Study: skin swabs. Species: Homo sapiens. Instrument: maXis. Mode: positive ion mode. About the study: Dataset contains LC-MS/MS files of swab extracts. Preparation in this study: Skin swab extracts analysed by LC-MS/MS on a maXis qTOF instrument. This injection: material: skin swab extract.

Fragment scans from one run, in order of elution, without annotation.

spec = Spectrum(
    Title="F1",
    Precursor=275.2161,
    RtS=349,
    peak_list=[(271.122,5),(258.218,8),(257.208,100),(219.199,9),(214.118,5),(201.185,20),(185.171,5),(184.174,13),(183.170,98),(160.133,5),(110.108,5),(95.081,4),(83.084,6)]
)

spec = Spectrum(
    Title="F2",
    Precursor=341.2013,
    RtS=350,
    peak_list=[(339.283,27),(339.201,32),(326.211,29),(323.200,100),(307.263,27),(275.142,13),(265.154,24),(233.180,22),(229.071,27),(198.127,16),(186.107,38),(177.152,19),(176.148,28),(163.077,30),(155.101,25),(150.994,30),(147.140,26)]
)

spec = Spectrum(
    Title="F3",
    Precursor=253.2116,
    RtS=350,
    peak_list=[(237.212,40),(235.199,100),(235.169,21),(217.195,45),(193.161,27),(167.147,26),(165.124,20),(163.145,20),(162.137,32),(161.133,35),(155.137,30),(151.141,25),(151.125,23),(137.093,52),(135.113,29),(133.096,60),(125.115,30),(119.083,49),(111.116,23),(109.100,50),(101.068,51),(97.098,82)]
)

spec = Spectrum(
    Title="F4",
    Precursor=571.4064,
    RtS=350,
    peak_list=[(569.418,2),(568.695,3),(552.415,4),(377.280,2),(371.261,2),(320.230,3),(319.222,17),(303.017,2),(299.209,4),(298.206,20),(297.202,100),(296.222,4),(275.219,2),(273.215,2),(271.225,2),(217.175,3),(201.127,3),(175.094,3),(161.113,3),(159.071,2),(147.100,3),(113.095,3)]
)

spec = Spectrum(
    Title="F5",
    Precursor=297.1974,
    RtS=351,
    peak_list=[(297.200,100),(295.222,12),(279.239,8),(279.187,5),(272.166,5),(270.243,6),(254.287,5),(253.203,6),(234.076,3),(197.154,5),(181.127,6),(179.127,11),(163.145,6)]
)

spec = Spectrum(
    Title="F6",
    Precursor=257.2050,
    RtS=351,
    peak_list=[(257.206,100),(238.221,12),(238.183,6),(237.179,16),(222.192,11),(205.195,16),(193.191,12),(184.170,14),(136.119,24),(98.114,4)]
)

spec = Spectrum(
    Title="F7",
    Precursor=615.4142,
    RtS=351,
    peak_list=[(613.439,6),(598.429,6),(597.437,8),(596.436,6),(574.306,7),(481.253,8),(371.275,10),(343.209,10),(342.208,21),(341.207,100),(339.306,7),(325.137,9),(297.200,89),(293.209,9),(281.155,9),(271.248,9),(270.242,13),(260.064,7),(219.096,7),(193.050,10),(90.062,8),(87.051,7)]
)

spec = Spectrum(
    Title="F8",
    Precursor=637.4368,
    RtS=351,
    peak_list=[(635.432,27),(634.917,5),(601.190,3),(596.308,4),(523.329,4),(505.296,3),(482.241,4),(365.250,3),(342.213,3),(341.207,4),(337.226,3),(325.145,5),(320.229,38),(320.192,3),(319.225,100),(302.222,4),(301.216,4),(274.228,3),(191.142,5),(175.102,5),(133.082,5),(90.062,3)]
)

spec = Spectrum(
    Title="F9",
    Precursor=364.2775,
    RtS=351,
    peak_list=[(362.259,10),(337.707,5),(325.127,23),(323.191,10),(321.231,16),(320.226,9),(319.879,5),(319.275,11),(319.227,100),(317.734,8),(303.224,4),(273.218,6),(267.127,5),(247.166,3),(123.117,17),(121.098,5),(111.117,16)]
)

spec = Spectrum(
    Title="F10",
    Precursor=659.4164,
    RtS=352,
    peak_list=[(659.417,6),(657.287,6),(644.595,5),(619.327,5),(575.279,5),(547.957,6),(513.382,5),(459.277,8),(439.253,6),(383.233,5),(364.240,5),(359.189,6),(343.215,10),(343.181,6),(341.205,100),(324.212,8),(319.218,8),(287.180,5),(236.151,5),(199.094,5),(146.088,9),(90.067,7)]
)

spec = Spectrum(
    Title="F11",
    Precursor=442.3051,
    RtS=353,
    peak_list=[(425.296,70),(423.325,100),(422.316,60),(405.283,85),(379.308,70),(309.115,95),(293.131,69),(289.056,71),(230.233,60),(230.046,83),(203.140,73),(189.134,65),(188.130,78),(187.145,64),(185.059,85),(177.113,65),(174.126,59),(162.133,63),(149.088,72),(139.074,61),(129.085,71),(126.096,65)]
)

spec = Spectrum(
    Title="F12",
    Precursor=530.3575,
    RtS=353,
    peak_list=[(530.363,100),(528.408,25),(528.359,23),(511.380,23),(510.377,14),(482.255,22),(481.264,14),(469.292,21),(420.334,15),(359.232,15),(237.163,14),(228.126,22),(221.131,21),(189.161,14),(178.109,15),(175.093,14),(163.091,16),(144.073,18),(133.080,32),(103.073,15),(101.077,14),(89.061,15)]
)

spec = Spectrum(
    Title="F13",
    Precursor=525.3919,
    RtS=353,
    peak_list=[(523.298,100),(522.331,19),(509.412,19),(506.390,18),(481.309,16),(474.338,19),(441.380,17),(431.901,23),(428.344,22),(394.214,19),(393.205,23),(335.275,17),(270.246,17),(239.104,21),(229.129,15),(228.118,46),(223.150,19),(175.094,18),(133.083,17),(101.056,25),(89.054,16),(87.039,24)]
)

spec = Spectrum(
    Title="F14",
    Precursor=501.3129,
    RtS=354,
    peak_list=[(501.317,100),(499.396,39),(498.398,36),(483.312,32),(481.381,28),(455.322,21),(437.302,45),(419.299,22),(414.306,24),(413.301,25),(410.321,41),(409.306,49),(213.162,21),(187.142,64),(161.137,28),(161.093,18),(157.104,23),(133.085,41),(132.108,20),(131.105,21),(121.100,26),(95.102,22)]
)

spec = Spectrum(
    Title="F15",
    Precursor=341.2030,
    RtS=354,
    peak_list=[(341.206,100),(327.051,7),(323.198,66),(319.229,12),(312.253,3),(242.129,9),(241.196,8),(241.152,6),(238.186,6),(229.140,5),(214.917,8),(199.139,5),(169.012,5),(143.006,21),(131.085,7)]
)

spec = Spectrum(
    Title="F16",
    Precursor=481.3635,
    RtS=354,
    peak_list=[(439.320,34),(436.235,53),(420.184,37),(392.112,33),(384.308,47),(381.309,65),(349.182,56),(291.260,39),(277.190,44),(270.238,72),(261.128,58),(253.157,55),(222.135,44),(219.112,33),(194.115,49),(185.165,33),(177.108,73),(133.085,100),(125.056,35),(115.111,42),(103.042,59),(95.082,38)]
)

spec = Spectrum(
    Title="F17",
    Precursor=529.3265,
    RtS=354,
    peak_list=[(527.811,26),(526.286,22),(518.823,30),(503.306,25),(481.259,25),(472.360,26),(470.288,24),(437.236,33),(428.335,36),(371.208,20),(327.204,23),(273.211,23),(264.046,19),(254.146,23),(228.115,22),(221.134,35),(181.119,19),(177.107,27),(175.094,22),(166.089,20),(133.083,100),(89.057,42)]
)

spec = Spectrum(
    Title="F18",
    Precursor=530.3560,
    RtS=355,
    peak_list=[(530.364,100),(528.402,46),(527.353,22),(518.833,21),(511.368,17),(486.334,15),(481.257,16),(453.253,17),(451.224,18),(414.995,20),(379.215,17),(374.242,18),(373.219,18),(371.229,21),(349.704,24),(330.235,20),(283.174,16),(239.143,16),(177.104,14),(135.079,15),(133.083,30),(89.059,19)]
)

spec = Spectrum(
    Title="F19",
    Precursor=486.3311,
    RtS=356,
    peak_list=[(484.390,46),(484.326,49),(468.358,42),(467.366,51),(456.275,39),(442.151,28),(438.230,41),(429.238,48),(397.179,27),(377.213,27),(317.177,30),(273.241,31),(201.161,29),(199.135,32),(195.136,29),(170.083,31),(133.082,79),(130.083,26),(103.071,27),(101.056,27),(91.902,30),(89.056,100)]
)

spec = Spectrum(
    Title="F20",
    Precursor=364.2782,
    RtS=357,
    peak_list=[(364.275,6),(353.022,4),(349.285,4),(336.218,4),(325.215,4),(322.136,3),(321.229,9),(320.226,17),(319.223,100),(317.241,4),(295.152,3),(292.224,6),(275.234,5),(273.222,6),(256.207,6),(255.221,4),(229.188,7),(212.233,5),(201.162,3),(193.119,3),(159.110,4),(135.076,4)]
)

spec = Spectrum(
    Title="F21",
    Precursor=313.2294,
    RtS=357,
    peak_list=[(313.232,100),(311.158,17),(293.218,4),(284.166,12),(283.173,7),(279.810,1),(279.224,5),(277.161,5),(272.224,3),(266.160,4),(265.158,9),(236.111,3),(235.113,4),(226.123,3),(223.116,3),(211.107,2),(207.184,4),(195.120,3),(194.105,4),(189.110,4),(171.007,4),(143.078,3)]
)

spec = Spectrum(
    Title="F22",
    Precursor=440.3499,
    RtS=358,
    peak_list=[(425.333,4),(424.334,16),(423.330,100),(399.172,2),(379.303,2),(283.173,11),(273.244,3),(229.219,2),(195.122,3),(186.187,2),(177.112,5),(133.086,10),(89.059,6)]
)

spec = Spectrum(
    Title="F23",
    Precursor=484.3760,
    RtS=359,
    peak_list=[(484.382,100),(482.394,3),(469.371,6),(468.360,17),(467.356,85),(467.140,3),(423.324,7),(350.429,4),(327.200,8),(326.740,3),(319.224,3),(273.237,7),(272.829,3),(230.210,5),(229.234,3),(189.126,3),(177.113,12),(166.087,3),(147.108,3),(140.068,3),(133.082,29),(89.056,5)]
)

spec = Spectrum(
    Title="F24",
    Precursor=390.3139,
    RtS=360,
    peak_list=[(362.328,9),(346.294,2),(241.234,15),(240.231,100),(212.235,9)]
)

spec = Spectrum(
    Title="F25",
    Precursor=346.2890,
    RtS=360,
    peak_list=[(346.294,54),(318.296,3),(242.233,2),(241.233,14),(240.230,100),(212.234,8)]
)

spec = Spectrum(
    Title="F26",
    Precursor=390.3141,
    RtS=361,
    peak_list=[(390.320,61),(363.327,4),(362.322,3),(346.288,2),(242.236,3),(241.232,20),(240.230,100),(212.235,8)]
)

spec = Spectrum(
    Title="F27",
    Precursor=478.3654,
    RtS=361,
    peak_list=[(478.372,59),(450.376,5),(435.349,3),(434.345,8),(241.232,12),(240.230,100),(212.236,4)]
)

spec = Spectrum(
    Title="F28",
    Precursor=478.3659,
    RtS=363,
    peak_list=[(478.372,84),(450.383,2),(440.168,2),(435.343,5),(434.348,13),(412.163,2),(411.154,3),(399.171,2),(315.229,2),(284.254,3),(250.093,2),(241.232,17),(240.271,3),(240.230,100),(212.237,11),(189.137,2),(143.108,2)]
)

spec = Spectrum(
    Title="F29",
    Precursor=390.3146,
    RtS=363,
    peak_list=[(387.728,4),(373.112,3),(362.323,12),(351.208,3),(349.148,3),(348.309,3),(346.294,3),(333.169,3),(330.229,3),(324.237,3),(318.298,3),(313.203,3),(311.254,8),(293.257,3),(254.246,3),(245.930,3),(242.230,6),(241.231,17),(240.229,100),(212.238,11),(190.053,3),(145.096,4)]
)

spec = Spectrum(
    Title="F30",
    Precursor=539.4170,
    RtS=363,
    peak_list=[(537.415,15),(537.335,4),(536.412,21),(523.401,7),(522.402,25),(494.449,2),(494.411,3),(492.390,11),(255.249,37),(254.245,100),(241.238,3),(240.232,24),(212.235,4),(133.082,3)]
)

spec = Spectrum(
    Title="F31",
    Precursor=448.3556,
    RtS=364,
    peak_list=[(448.361,17),(255.249,19),(254.246,100)]
)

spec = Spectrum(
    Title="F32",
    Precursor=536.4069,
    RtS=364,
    peak_list=[(536.415,23),(492.390,6),(255.249,21),(254.245,100),(240.233,2)]
)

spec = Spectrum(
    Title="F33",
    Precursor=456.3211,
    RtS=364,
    peak_list=[(456.328,100),(453.290,6),(439.350,6),(439.317,9),(437.316,6),(423.310,6),(410.346,6),(399.164,7),(394.212,8),(391.289,7),(367.218,8),(271.239,6),(269.228,6),(247.168,15),(235.172,6),(229.160,6),(220.177,9),(219.175,8),(215.175,6),(214.172,8),(203.178,7),(95.081,7)]
)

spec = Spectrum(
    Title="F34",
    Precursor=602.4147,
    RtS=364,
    peak_list=[(602.423,100),(600.462,11),(583.435,3),(560.385,2),(491.296,3),(399.166,3),(349.182,8),(327.229,3),(321.243,2),(277.207,6),(275.208,3),(234.194,2),(233.188,3),(212.135,2),(191.124,3),(177.107,4),(163.111,2),(145.104,2),(138.101,3),(133.087,3),(87.076,3),(83.089,3)]
)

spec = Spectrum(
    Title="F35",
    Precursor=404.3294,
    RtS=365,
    peak_list=[(255.247,19),(254.246,100),(212.239,3)]
)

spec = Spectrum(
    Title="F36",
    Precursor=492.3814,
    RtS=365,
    peak_list=[(492.388,20),(472.360,2),(472.324,2),(462.307,3),(450.371,6),(448.358,3),(437.341,2),(409.133,3),(408.340,2),(256.260,3),(255.248,20),(255.208,2),(254.246,100),(240.227,2),(221.115,2),(190.167,2),(185.183,3),(181.124,2),(155.063,3),(147.117,2),(127.100,2),(121.063,2)]
)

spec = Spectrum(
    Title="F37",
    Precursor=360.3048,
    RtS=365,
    peak_list=[(358.173,10),(337.116,11),(335.225,7),(323.225,8),(319.111,8),(318.314,11),(313.979,6),(307.289,5),(298.165,9),(283.220,6),(279.141,7),(264.162,7),(263.238,7),(255.257,31),(254.725,5),(254.247,100),(251.184,7),(249.100,7),(243.206,14),(239.173,8),(179.150,9),(165.082,6)]
)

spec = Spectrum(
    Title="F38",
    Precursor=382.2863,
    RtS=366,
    peak_list=[(382.292,100),(365.197,3),(344.234,3),(343.225,11),(342.193,4),(341.869,3),(341.202,19),(332.143,3),(325.899,2),(325.755,2),(325.223,8),(323.308,4),(277.155,6),(272.151,4),(271.154,17),(267.187,5),(254.247,6),(248.886,4),(247.272,1),(226.117,1),(196.862,4),(133.081,7)]
)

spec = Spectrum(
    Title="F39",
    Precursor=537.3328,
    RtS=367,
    peak_list=[(537.336,100),(535.332,4),(535.289,3),(534.349,7),(520.339,4),(500.345,3),(495.348,5),(494.330,13),(493.321,19),(471.340,4),(431.155,3),(414.769,3),(256.226,3),(254.244,9),(241.141,4),(237.192,3),(229.195,3),(199.168,3),(193.126,3),(133.087,5),(111.037,4),(89.057,3)]
)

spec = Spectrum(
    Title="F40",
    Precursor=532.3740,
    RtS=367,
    peak_list=[(530.351,9),(529.425,9),(529.336,7),(516.354,14),(515.356,25),(494.320,12),(493.328,100),(472.346,12),(471.340,9),(462.250,8),(427.299,9),(403.221,7),(393.316,9),(353.249,8),(336.060,8),(327.229,9),(228.114,10),(210.117,9),(187.148,12),(177.111,9),(133.089,14),(87.042,9)]
)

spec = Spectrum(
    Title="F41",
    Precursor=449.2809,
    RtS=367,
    peak_list=[(449.282,100),(446.756,4),(433.732,3),(430.307,2),(413.173,3),(411.128,3),(409.105,3),(398.138,3),(389.323,4),(362.953,3),(339.199,4),(254.246,12),(253.191,3),(246.067,5),(219.174,4),(215.091,3),(212.233,3),(187.105,4),(133.084,4),(117.101,2),(103.036,3),(100.031,6)]
)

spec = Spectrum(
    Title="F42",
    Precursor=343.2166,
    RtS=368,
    peak_list=[(343.222,84),(341.276,11),(341.205,70),(326.201,11),(326.123,12),(325.260,9),(325.210,18),(304.205,11),(301.162,10),(266.196,11),(255.138,11),(254.131,12),(231.111,10),(227.099,12),(227.021,9),(218.822,10),(164.077,34),(163.073,100),(121.106,11),(119.083,9),(106.049,11),(105.032,37)]
)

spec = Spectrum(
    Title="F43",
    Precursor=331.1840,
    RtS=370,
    peak_list=[(331.189,100),(329.211,16),(329.147,15),(315.172,17),(313.274,15),(309.691,10),(288.159,16),(285.179,16),(283.140,15),(279.232,13),(275.171,11),(273.228,25),(242.123,12),(204.105,13),(203.108,20),(179.105,20),(175.076,9),(85.028,13)]
)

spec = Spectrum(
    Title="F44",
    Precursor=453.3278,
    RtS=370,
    peak_list=[(453.327,97),(450.288,39),(432.304,42),(419.349,44),(407.329,74),(394.170,50),(373.191,40),(267.045,41),(261.187,71),(235.168,73),(221.160,35),(219.170,100),(205.155,72),(202.167,56),(201.170,38),(199.153,38),(187.145,49),(181.157,35),(180.104,46),(177.093,47),(159.113,40),(149.098,42)]
)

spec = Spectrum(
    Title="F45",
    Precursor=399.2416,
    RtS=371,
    peak_list=[(399.247,97),(397.348,7),(383.278,6),(365.210,6),(347.204,9),(319.321,6),(319.280,61),(300.176,8),(299.158,100),(279.099,6),(227.126,6),(199.071,41),(177.126,7),(170.210,8),(169.190,17),(165.086,8),(152.097,8),(151.094,18),(121.065,11),(119.083,17),(101.100,6),(89.059,9)]
)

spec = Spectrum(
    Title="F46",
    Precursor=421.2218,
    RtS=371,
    peak_list=[(419.233,7),(405.332,6),(369.271,5),(342.273,6),(341.267,100),(341.201,4),(340.313,8),(322.144,10),(321.178,6),(321.141,55),(277.241,4),(271.055,10),(262.081,5),(257.198,5),(247.063,5),(222.054,5),(221.053,12),(203.047,5),(199.058,6),(149.019,4),(146.976,5),(98.066,6)]
)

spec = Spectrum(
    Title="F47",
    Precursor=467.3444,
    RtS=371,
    peak_list=[(467.349,100),(451.357,36),(408.336,25),(407.338,45),(386.310,16),(342.275,21),(341.259,52),(269.989,18),(262.183,25),(261.184,25),(254.198,19),(215.136,18),(213.156,20),(203.170,27),(202.161,18),(201.160,16),(178.979,18),(161.130,20),(146.092,18),(145.096,18),(119.084,18),(103.072,16)]
)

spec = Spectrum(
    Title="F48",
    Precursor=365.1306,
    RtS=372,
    peak_list=[(365.133,100),(363.246,8),(363.209,7),(349.282,11),(347.206,7),(325.207,10),(324.211,4),(319.205,10),(313.252,5),(307.197,5),(303.223,12),(291.220,5),(273.227,7),(258.240,2),(257.148,6),(157.099,11),(133.084,7),(111.077,6),(93.066,8)]
)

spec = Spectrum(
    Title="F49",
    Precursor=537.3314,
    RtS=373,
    peak_list=[(537.337,100),(534.336,9),(523.262,10),(493.348,8),(486.295,8),(473.125,9),(419.268,8),(385.208,9),(383.251,8),(335.220,11),(240.226,18),(228.107,10),(227.195,32),(215.198,9),(200.171,8),(194.095,12),(191.124,8),(185.194,9),(183.102,8),(131.107,10),(111.086,12),(89.057,10)]
)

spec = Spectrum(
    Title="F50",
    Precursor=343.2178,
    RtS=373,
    peak_list=[(343.219,71),(341.295,3),(341.237,5),(341.182,5),(328.216,17),(326.209,27),(325.282,9),(325.213,100),(325.180,14),(279.227,14),(251.140,7),(230.248,13),(229.187,9),(228.149,9),(190.163,6),(185.059,6),(165.125,13),(121.098,12)]
)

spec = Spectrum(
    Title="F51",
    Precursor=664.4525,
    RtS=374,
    peak_list=[(664.462,23),(662.398,4),(661.431,2),(384.245,6),(369.161,3),(366.235,3),(366.206,3),(363.190,2),(345.226,2),(344.224,31),(343.220,100),(343.070,2),(341.207,4),(326.215,23),(325.213,69),(177.112,4),(133.087,3)]
)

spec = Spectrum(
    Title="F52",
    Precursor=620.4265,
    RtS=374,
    peak_list=[(617.863,96),(604.403,68),(603.396,82),(454.253,63),(334.210,53),(325.203,91),(307.207,87),(303.227,77),(299.191,77),(277.216,62),(272.941,76),(239.142,64),(234.160,73),(226.101,56),(215.082,78),(206.139,68),(175.096,75),(147.083,77),(133.082,100),(121.066,53),(118.082,53),(89.059,60)]
)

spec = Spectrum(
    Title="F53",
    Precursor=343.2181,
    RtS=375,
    peak_list=[(343.221,62),(341.318,3),(327.205,2),(326.213,14),(325.213,100),(313.097,3),(303.237,4),(261.216,3),(231.158,3),(163.067,2),(147.119,2)]
)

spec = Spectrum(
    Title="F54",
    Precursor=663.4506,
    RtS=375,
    peak_list=[(663.453,17),(384.245,4),(345.236,3),(344.227,21),(343.223,100),(341.215,3),(341.195,4),(326.216,12),(325.212,62),(133.084,2),(89.060,5)]
)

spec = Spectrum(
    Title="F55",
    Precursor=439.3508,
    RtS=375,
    peak_list=[(439.351,100),(394.218,17),(362.165,20),(329.240,18),(279.810,19),(271.247,17),(227.195,44),(221.148,33),(217.156,16),(205.197,18),(203.182,18),(199.145,18),(195.129,16),(187.150,16),(175.144,19),(167.107,15),(147.114,45),(145.099,18),(133.080,21),(109.097,15),(107.072,21),(105.078,17)]
)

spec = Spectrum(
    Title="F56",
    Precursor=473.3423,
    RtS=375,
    peak_list=[(473.342,100),(471.342,9),(471.305,5),(455.347,16),(391.114,3),(373.185,4),(362.274,4),(269.160,5),(228.198,10),(227.199,40),(221.184,3),(219.138,4),(218.097,4),(209.105,4),(191.175,6),(187.148,5),(176.148,3),(175.114,5),(175.093,4),(166.080,4),(133.084,6),(115.073,4)]
)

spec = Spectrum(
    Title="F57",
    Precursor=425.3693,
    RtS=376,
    peak_list=[(425.373,99),(423.168,32),(408.338,42),(407.330,100),(405.280,40),(393.266,31),(369.319,34),(365.205,41),(259.080,34),(257.220,34),(241.190,33),(227.195,66),(217.194,37),(207.197,37),(203.176,32),(183.171,50),(179.138,34),(179.068,41),(177.109,43),(133.093,35),(109.099,39),(95.080,29)]
)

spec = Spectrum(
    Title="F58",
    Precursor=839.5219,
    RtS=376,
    peak_list=[(839.533,100),(837.456,1),(836.566,1),(835.588,1),(766.186,1),(651.389,1),(639.360,2),(625.302,1),(551.336,1),(535.256,1),(531.249,1),(495.336,1),(451.293,1),(364.294,1),(303.192,1),(291.233,1),(273.250,1),(228.204,3),(228.181,1),(228.116,1),(227.197,3),(227.126,1)]
)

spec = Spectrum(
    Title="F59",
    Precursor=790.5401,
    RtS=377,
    peak_list=[(773.524,6),(271.225,3),(229.207,2),(228.201,16),(227.198,100),(177.109,3),(133.083,6)]
)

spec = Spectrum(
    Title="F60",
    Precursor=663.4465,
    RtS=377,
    peak_list=[(661.894,85),(661.394,100),(660.497,19),(659.911,14),(626.426,16),(543.349,14),(464.241,16),(397.257,14),(359.227,15),(344.228,39),(343.221,69),(326.852,13),(325.210,46),(248.212,30),(239.150,14),(235.144,14),(229.214,16),(191.113,13),(177.114,26),(173.131,13),(155.060,13),(133.084,27)]
)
